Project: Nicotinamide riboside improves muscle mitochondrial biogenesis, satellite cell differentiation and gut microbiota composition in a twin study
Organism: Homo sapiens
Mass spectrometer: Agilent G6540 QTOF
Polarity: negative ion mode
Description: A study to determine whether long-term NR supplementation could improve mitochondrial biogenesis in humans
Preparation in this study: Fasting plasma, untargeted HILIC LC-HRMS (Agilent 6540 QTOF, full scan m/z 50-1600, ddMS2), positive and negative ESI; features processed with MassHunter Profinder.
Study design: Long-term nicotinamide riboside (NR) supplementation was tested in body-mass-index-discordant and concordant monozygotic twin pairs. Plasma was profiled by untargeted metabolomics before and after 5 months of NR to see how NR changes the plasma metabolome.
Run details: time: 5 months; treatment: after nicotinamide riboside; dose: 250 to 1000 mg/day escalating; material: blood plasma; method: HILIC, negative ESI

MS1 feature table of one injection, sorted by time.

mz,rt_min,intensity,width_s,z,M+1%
490.995,9.35,1.0e3,24,-,-
441.000,9.35,9.7e2,6,-,-
482.994,9.35,8.9e2,29,-,-
390.999,9.36,9.7e2,19,-,-
438.995,9.37,8.8e2,23,-,-
436.997,9.38,8.9e2,37,-,-
601.004,9.39,8.4e2,5,-,-
300.997,9.40,8.6e2,5,-,-
466.997,9.40,8.4e2,6,-,-
538.996,9.41,9.4e2,14,-,-
655.000,9.41,8.8e2,30,-,-
318.986,9.42,9.2e2,10,-,-
464.999,9.43,8.2e2,34,-,-
546.998,9.44,8.5e2,26,-,-
432.991,9.45,8.6e2,10,-,-
300.994,9.47,8.3e2,10,-,-
132.868,9.48,8.4e2,15,-,-
332.997,9.49,1.0e3,6,-,-
630.999,9.49,9.7e2,16,-,-
692.995,9.49,8.5e2,7,-,-
408.991,9.50,9.7e2,16,-,-
376.994,9.51,9.1e2,7,-,-
534.998,9.51,8.2e2,23,-,-
244.991,9.52,9.3e2,9,-,-
396.995,9.54,8.8e2,18,-,-
526.998,9.54,8.5e2,33,-,-
578.998,9.56,8.3e2,8,-,-
440.994,9.57,9.3e2,19,-,-
716.996,9.57,8.2e2,12,-,-
426.990,9.58,8.1e2,10,-,-
294.985,9.59,1.0e3,28,-,-
260.998,9.59,8.8e2,6,-,-
472.997,9.59,8.6e2,29,-,-
344.982,9.60,8.5e2,6,-,-
268.987,9.61,1.0e3,39,-,-
256.986,9.61,1.0e3,24,-,-
455.002,9.61,8.4e2,18,-,-
438.993,9.63,9.6e2,15,-,-
548.996,9.63,8.9e2,18,-,-
382.995,9.63,8.8e2,24,-,-
604.992,9.63,8.2e2,11,-,-
450.997,9.65,1.2e3,15,-,-
358.998,9.65,9.6e2,12,-,-
400.991,9.65,9.2e2,5,-,-
420.992,9.66,8.2e2,7,-,-
568.998,9.67,8.4e2,10,-,-
356.994,9.68,9.9e2,6,-,-
276.995,9.68,9.8e2,10,-,-
336.993,9.69,8.8e2,40,-,-
226.994,9.70,8.7e2,23,-,-
550.992,9.70,8.3e2,7,-,-
588.990,9.71,8.4e2,9,-,-
338.997,9.72,8.7e2,24,-,-
376.988,9.73,9.8e2,13,-,-
418.995,9.73,8.3e2,4,-,-
341.000,9.74,9.5e2,26,-,-
300.994,9.74,8.2e2,11,-,-
512.997,9.77,8.2e2,11,-,-
244.986,9.78,9.5e2,5,-,-
356.995,9.79,1.1e3,24,-,-
262.994,9.79,9.4e2,6,-,-
268.990,9.79,9.2e2,9,-,-
318.990,9.79,8.3e2,15,-,-
119.036,9.80,1.0e3,16,-,-
504.999,9.80,8.7e2,14,-,-
350.991,9.81,9.9e2,12,-,-
482.992,9.81,8.5e2,20,-,-
314.990,9.82,1.0e3,31,-,-
432.997,9.83,9.6e2,29,-,-
464.997,9.83,9.3e2,14,-,-
396.992,9.84,1.0e3,6,-,-
489.000,9.84,9.1e2,10,-,-
631.002,9.84,8.2e2,17,-,-
424.995,9.85,9.4e2,10,-,-
422.995,9.85,8.5e2,17,-,-
478.994,9.86,9.4e2,18,-,-
338.991,9.88,9.7e2,9,-,-
576.997,9.91,8.7e2,18,-,-
294.984,9.91,8.6e2,15,-,-
240.992,9.92,8.2e2,5,-,-
300.996,9.93,8.3e2,7,-,-
502.999,9.93,8.2e2,6,-,-
468.995,9.94,8.3e2,23,-,-
296.997,9.95,9.1e2,31,-,-
522.997,9.95,9.0e2,37,-,-
306.997,9.95,8.6e2,31,-,-
456.992,9.96,1.1e3,5,-,-
400.993,9.97,1.0e3,31,-,-
318.983,9.97,9.5e2,12,-,-
472.999,9.97,9.5e2,14,-,-
414.995,10.00,9.9e2,4,-,-
500.995,10.00,9.5e2,56,-,-
711.003,10.00,8.2e2,21,-,-
454.998,10.02,9.5e2,17,-,-
621.002,10.02,8.6e2,16,-,-
664.998,10.03,9.0e2,7,-,-
368.993,10.03,8.8e2,21,-,-
736.996,10.03,8.3e2,11,-,-
424.990,10.04,1.0e3,14,-,-
449.004,10.04,8.1e2,9,-,-
358.997,10.05,1.0e3,18,-,-
434.994,10.05,8.8e2,13,-,-
400.998,10.05,8.4e2,4,-,-
598.996,10.06,8.9e2,32,-,-
92.007,10.07,9.5e2,15,-,-
462.993,10.07,8.6e2,13,-,-
423.001,10.07,8.6e2,24,-,-
491.001,10.08,1.1e3,5,-,-
484.995,10.08,8.5e2,40,-,-
479.001,10.09,8.9e2,4,-,-
294.985,10.10,1.0e3,19,-,-
368.985,10.10,8.8e2,6,-,-
440.999,10.10,8.4e2,28,-,-
555.005,10.11,9.4e2,5,-,-
341.001,10.11,8.3e2,15,-,-
338.996,10.12,9.2e2,10,-,-
474.995,10.13,9.2e2,11,-,-
368.990,10.13,8.2e2,6,-,-
404.996,10.14,9.2e2,17,-,-
350.997,10.14,9.2e2,9,-,-
531.003,10.15,1.0e3,19,-,-
452.995,10.15,8.7e2,13,-,-
391.001,10.19,9.8e2,7,-,-
404.988,10.19,8.7e2,5,-,-
384.995,10.20,1.0e3,11,-,-
567.001,10.20,8.4e2,17,-,-
176.998,10.21,1.0e3,3,-,-
499.000,10.21,8.8e2,21,-,-
376.989,10.24,8.9e2,31,-,-
434.994,10.24,8.9e2,6,-,-
368.985,10.25,9.7e2,3,-,-
416.998,10.25,8.7e2,20,-,-
372.999,10.26,8.9e2,10,-,-
537.004,10.26,8.8e2,15,-,-
298.995,10.26,8.7e2,14,-,-
458.991,10.26,8.5e2,28,-,-
326.991,10.27,1.1e3,62,-,-
490.994,10.27,9.0e2,25,-,-
392.991,10.27,9.0e2,6,-,-
318.987,10.28,9.8e2,13,-,-
356.995,10.29,9.8e2,13,-,-
259.001,10.29,8.6e2,4,-,-
601.002,10.31,8.7e2,50,-,-
466.996,10.31,8.2e2,16,-,-
492.998,10.31,8.1e2,6,-,-
426.992,10.32,1.0e3,6,-,-
300.991,10.33,1.1e3,9,-,-
226.995,10.33,8.6e2,5,-,-
638.998,10.33,8.2e2,17,-,-
512.993,10.34,8.4e2,12,-,-
472.998,10.35,1.1e3,32,-,-
264.991,10.35,1.1e3,10,-,-
556.995,10.35,9.3e2,14,-,-
428.996,10.35,8.4e2,4,-,-
406.995,10.36,8.6e2,15,-,-
534.999,10.36,8.2e2,20,-,-
456.997,10.38,8.6e2,5,-,-
580.999,10.38,8.3e2,22,-,-
392.988,10.39,8.9e2,5,-,-
374.988,10.39,8.1e2,5,-,-
538.998,10.40,8.6e2,26,-,-
420.995,10.40,8.4e2,3,-,-
484.994,10.41,9.5e2,13,-,-
552.994,10.41,9.2e2,18,-,-
642.993,10.41,8.3e2,9,-,-
334.995,10.42,9.5e2,21,-,-
226.993,10.42,8.8e2,22,-,-
180.987,10.42,8.7e2,4,-,-
294.986,10.43,1.1e3,10,-,-
390.996,10.43,1.0e3,8,-,-
706.997,10.44,8.4e2,15,-,-
418.990,10.45,1.1e3,18,-,-
372.991,10.45,1.1e3,4,-,-
540.994,10.45,1.0e3,5,-,-
649.001,10.45,8.3e2,20,-,-
314.992,10.46,8.5e2,15,-,-
358.995,10.47,1.1e3,13,-,-
568.998,10.47,9.0e2,16,-,-
452.994,10.48,9.8e2,9,-,-
376.992,10.49,9.8e2,12,-,-
326.991,10.51,1.1e3,20,-,-
259.001,10.51,9.0e2,16,-,-
449.000,10.52,8.4e2,9,-,-
324.992,10.53,1.1e3,17,-,-
350.992,10.56,1.1e3,24,-,-
388.994,10.56,8.1e2,9,-,-
356.996,10.57,1.3e3,24,-,-
550.998,10.57,9.5e2,18,-,-
322.995,10.57,9.2e2,10,-,-
318.986,10.58,1.3e3,24,-,-
384.993,10.58,1.1e3,22,-,-
697.002,10.58,9.3e2,12,-,-
180.988,10.59,1.0e3,12,-,-
458.988,10.60,8.4e2,6,-,-
294.984,10.61,1.1e3,9,-,-
729.003,10.61,1.1e3,10,-,-
256.986,10.61,9.0e2,14,-,-
482.996,10.61,8.5e2,20,-,-
340.995,10.61,8.2e2,4,-,-
534.994,10.62,8.3e2,24,-,-
